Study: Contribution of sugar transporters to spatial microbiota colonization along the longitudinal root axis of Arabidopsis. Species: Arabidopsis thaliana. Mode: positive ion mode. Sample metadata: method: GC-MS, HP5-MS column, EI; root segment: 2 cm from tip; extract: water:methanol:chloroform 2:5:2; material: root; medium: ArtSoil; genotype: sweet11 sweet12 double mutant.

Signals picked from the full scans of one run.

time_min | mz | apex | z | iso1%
21.99 | 169.0 | 3.0e3 | - | -
21.99 | 332.1 | 2.5e3 | - | -
21.99 | 346.0 | 2.3e3 | - | -
21.99 | 320.1 | 2.2e3 | - | -
21.99 | 143.0 | 2.1e3 | - | -
21.99 | 190.0 | 1.9e3 | - | -
21.99 | 244.0 | 1.4e3 | - | -
21.99 | 229.0 | 1.3e3 | - | -
21.99 | 155.0 | 1.3e3 | - | -
21.99 | 361.2 | 1.0e4 | 1 | 34
21.99 | 230.1 | 8.0e3 | - | -
21.99 | 433.2 | 6.8e3 | 1 | 43
21.99 | 319.1 | 5.6e3 | - | -
21.99 | 293.1 | 4.2e3 | 1 | 33
21.99 | 243.1 | 3.4e3 | - | -
21.99 | 231.1 | 3.3e3 | - | -
21.99 | 306.1 | 2.7e3 | - | -
21.99 | 435.2 | 2.2e3 | 1 | 32
21.99 | 266.0 | 2.0e3 | - | -
21.99 | 523.2 | 1.7e3 | 1 | 53
21.99 | 233.0 | 1.4e3 | - | -
22.00 | 265.0 | 5.3e3 | - | -
22.00 | 189.0 | 3.9e3 | - | -
22.00 | 291.0 | 2.2e3 | - | -
22.00 | 344.0 | 1.9e3 | - | -
22.00 | 307.1 | 1.6e3 | 1 | 27
22.00 | 103.9 | 1.3e3 | - | -
22.04 | 155.0 | 1.4e3 | - | -
22.06 | 206.0 | 1.6e3 | - | -
22.08 | 158.0 | 1.3e3 | - | -
22.12 | 109.0 | 1.4e3 | - | -
22.13 | 97.0 | 3.4e3 | - | -
22.14 | 450.2 | 2.0e3 | 1 | 48
22.14 | 150.0 | 1.5e3 | - | -
22.14 | 354.2 | 7.7e3 | - | -
22.14 | 361.1 | 5.1e3 | 1 | 37
22.14 | 271.0 | 2.2e3 | - | -
22.14 | 417.0 | 1.3e3 | - | -
22.15 | 341.0 | 9.7e3 | 1 | 34
22.15 | 279.0 | 2.1e3 | - | -
22.15 | 219.0 | 1.9e3 | - | -
22.15 | 145.0 | 1.8e3 | - | -
22.15 | 431.1 | 6.4e3 | 1 | 39
22.15 | 400.9 | 3.1e3 | - | -
22.15 | 370.1 | 2.7e3 | - | -
22.15 | 325.0 | 2.7e3 | - | -
22.15 | 339.0 | 2.4e3 | 1 | 36
22.15 | 371.1 | 1.5e3 | 1 | 29
22.15 | 295.1 | 1.1e4 | 1 | 31
22.15 | 369.1 | 4.9e3 | - | -
22.15 | 505.1 | 2.7e3 | 1 | 37
22.15 | 284.0 | 1.9e3 | - | -
22.15 | 399.0 | 1.9e3 | 1 | 31
22.15 | 206.0 | 1.6e3 | - | -
22.16 | 503.1 | 6.7e3 | 1 | 47
22.16 | 415.0 | 3.7e3 | 1 | 38
22.16 | 403.0 | 1.9e3 | - | -
22.18 | 183.1 | 1.3e3 | - | -
22.18 | 299.1 | 3.7e3 | 1 | 30
22.18 | 243.0 | 2.8e3 | - | -
22.18 | 258.1 | 2.7e3 | - | -
22.18 | 382.1 | 1.7e3 | - | -
22.18 | 231.0 | 1.6e3 | - | -
22.19 | 315.1 | 8.2e3 | 1 | 29
22.19 | 169.1 | 7.5e3 | 1 | 22
22.19 | 230.1 | 4.5e3 | - | -
22.19 | 211.0 | 2.1e3 | - | -
22.19 | 280.1 | 1.3e3 | - | -
22.19 | 236.0 | 1.8e3 | - | -
22.19 | 259.0 | 1.3e3 | - | -
22.20 | 67.0 | 1.7e3 | - | -
22.21 | 113.0 | 1.3e3 | - | -
22.22 | 257.0 | 1.4e3 | - | -
22.23 | 132.0 | 1.3e3 | - | -
22.23 | 158.0 | 1.4e3 | - | -
22.29 | 239.0 | 1.4e3 | - | -
22.34 | 66.0 | 2.3e3 | - | -
22.37 | 88.9 | 1.6e3 | - | -
22.52 | 193.9 | 1.5e3 | - | -
22.67 | 134.0 | 4.2e3 | - | -
22.68 | 119.9 | 1.3e3 | - | -
22.74 | 206.0 | 1.3e3 | - | -
22.74 | 88.9 | 1.7e3 | - | -
22.75 | 361.2 | 2.3e3 | 1 | 34
22.75 | 264.0 | 1.4e3 | - | -
22.86 | 243.0 | 1.6e3 | - | -
22.87 | 129.0 | 3.8e3 | - | -
22.87 | 295.1 | 7.3e3 | 1 | 29
22.87 | 324.9 | 2.5e3 | - | -
22.88 | 503.1 | 5.4e3 | 1 | 51
22.88 | 369.1 | 3.6e3 | - | -
22.88 | 505.1 | 2.0e3 | 1 | 35
22.88 | 370.1 | 1.9e3 | - | -
22.88 | 279.0 | 1.4e3 | - | -
22.88 | 431.1 | 4.3e3 | 1 | 36
22.88 | 315.0 | 1.9e3 | - | -
22.88 | 145.0 | 1.6e3 | - | -
22.88 | 415.0 | 2.6e3 | - | -
22.88 | 211.0 | 2.0e3 | - | -
22.88 | 156.9 | 1.3e3 | - | -
22.89 | 400.9 | 2.2e3 | - | -
22.89 | 150.0 | 1.3e3 | - | -
22.97 | 158.0 | 1.5e3 | - | -
23.06 | 297.1 | 5.6e3 | 1 | 34
23.07 | 156.9 | 1.3e3 | - | -
23.16 | 126.0 | 1.4e3 | - | -
23.21 | 297.1 | 2.4e3 | 1 | 30
23.31 | 88.9 | 1.5e3 | - | -
23.31 | 201.0 | 1.3e3 | - | -
23.32 | 120.0 | 2.5e3 | - | -
23.32 | 111.1 | 2.4e3 | - | -
23.32 | 115.9 | 1.4e3 | - | -
23.32 | 107.1 | 4.1e3 | - | -
23.32 | 159.1 | 3.6e3 | - | -
23.32 | 109.0 | 3.4e3 | - | -
23.32 | 143.0 | 3.0e3 | - | -
23.32 | 93.0 | 3.0e3 | - | -
23.32 | 261.2 | 2.7e3 | - | -
23.32 | 85.0 | 2.5e3 | - | -
23.32 | 457.4 | 1.8e3 | 1 | 36
23.32 | 155.0 | 1.8e3 | - | -
23.32 | 132.0 | 1.7e3 | - | -
23.32 | 106.0 | 1.6e3 | - | -
23.32 | 151.0 | 1.5e3 | - | -
23.32 | 171.0 | 1.4e3 | - | -
23.32 | 382.4 | 1.1e4 | 1 | 31
23.32 | 95.1 | 4.9e3 | - | -
23.32 | 145.1 | 4.7e3 | - | -
23.32 | 367.3 | 4.6e3 | 1 | 36
23.32 | 105.0 | 3.4e3 | - | -
23.32 | 71.1 | 3.0e3 | - | -
23.32 | 160.1 | 2.6e3 | - | -
23.32 | 130.0 | 2.6e3 | - | -
23.32 | 173.0 | 2.0e3 | - | -
23.32 | 146.0 | 1.9e3 | - | -
23.32 | 203.1 | 1.9e3 | - | -
23.32 | 137.0 | 1.6e3 | - | -
23.32 | 256.0 | 1.3e3 | - | -
23.33 | 121.0 | 4.5e3 | - | -
23.33 | 81.1 | 4.4e3 | - | -
23.33 | 342.2 | 3.6e3 | - | -
23.33 | 161.0 | 3.3e3 | - | -
23.33 | 213.1 | 2.4e3 | - | -
23.33 | 123.0 | 1.9e3 | - | -
23.33 | 259.1 | 1.7e3 | - | -
23.33 | 215.1 | 1.6e3 | - | -
23.33 | 175.0 | 1.6e3 | - | -
23.33 | 233.1 | 1.4e3 | - | -
23.33 | 185.0 | 1.3e3 | - | -
23.33 | 219.0 | 1.3e3 | - | -
23.33 | 472.4 | 4.5e3 | 1 | 43
23.33 | 259.0 | 1.5e3 | - | -
23.34 | 257.1 | 2.5e3 | - | -
23.34 | 258.1 | 2.3e3 | - | -
23.34 | 243.0 | 1.4e3 | 1 | 26
23.34 | 232.1 | 1.6e3 | - | -
23.34 | 361.1 | 1.3e3 | - | -
23.41 | 239.0 | 2.6e3 | - | -
23.50 | 137.1 | 1.9e3 | - | -
23.51 | 106.0 | 1.5e3 | - | -
23.52 | 107.0 | 4.9e3 | - | -
23.52 | 139.1 | 3.7e3 | 1 | 17
23.52 | 121.0 | 3.4e3 | - | -
23.52 | 161.0 | 3.4e3 | - | -
23.52 | 67.0 | 2.8e3 | - | -
23.52 | 130.0 | 2.5e3 | - | -
23.52 | 271.1 | 2.0e3 | - | -
23.52 | 82.0 | 1.8e3 | - | -
23.52 | 241.1 | 1.7e3 | - | -
23.52 | 187.1 | 1.5e3 | - | -
23.52 | 352.2 | 1.5e3 | - | -
23.52 | 243.1 | 1.4e3 | - | -
23.52 | 484.4 | 5.7e3 | 1 | 47
23.52 | 159.0 | 5.6e3 | - | -
23.52 | 145.0 | 5.0e3 | - | -
23.52 | 105.0 | 4.7e3 | - | -
23.52 | 213.1 | 3.7e3 | - | -
23.52 | 109.1 | 3.2e3 | - | -
23.52 | 123.1 | 2.5e3 | - | -
23.52 | 173.0 | 2.5e3 | - | -
23.52 | 157.0 | 2.4e3 | - | -
23.52 | 120.0 | 2.2e3 | - | -
23.52 | 211.0 | 2.2e3 | - | -
23.52 | 354.3 | 1.9e3 | - | -
23.52 | 158.0 | 1.9e3 | - | -
23.52 | 171.0 | 1.6e3 | - | -
23.52 | 185.0 | 1.6e3 | - | -
23.52 | 146.1 | 1.6e3 | - | -
23.52 | 229.1 | 1.6e3 | - | -
23.52 | 160.0 | 1.5e3 | - | -
23.52 | 227.1 | 1.4e3 | - | -
23.52 | 394.3 | 8.1e3 | 1 | 29
23.52 | 81.0 | 6.2e3 | - | -
23.52 | 93.0 | 3.7e3 | - | -
23.52 | 91.0 | 3.7e3 | - | -
23.52 | 351.3 | 3.1e3 | - | -
23.52 | 379.3 | 2.9e3 | 1 | 33
23.52 | 143.0 | 2.8e3 | - | -
23.52 | 215.1 | 2.5e3 | - | -
23.52 | 155.0 | 1.8e3 | - | -
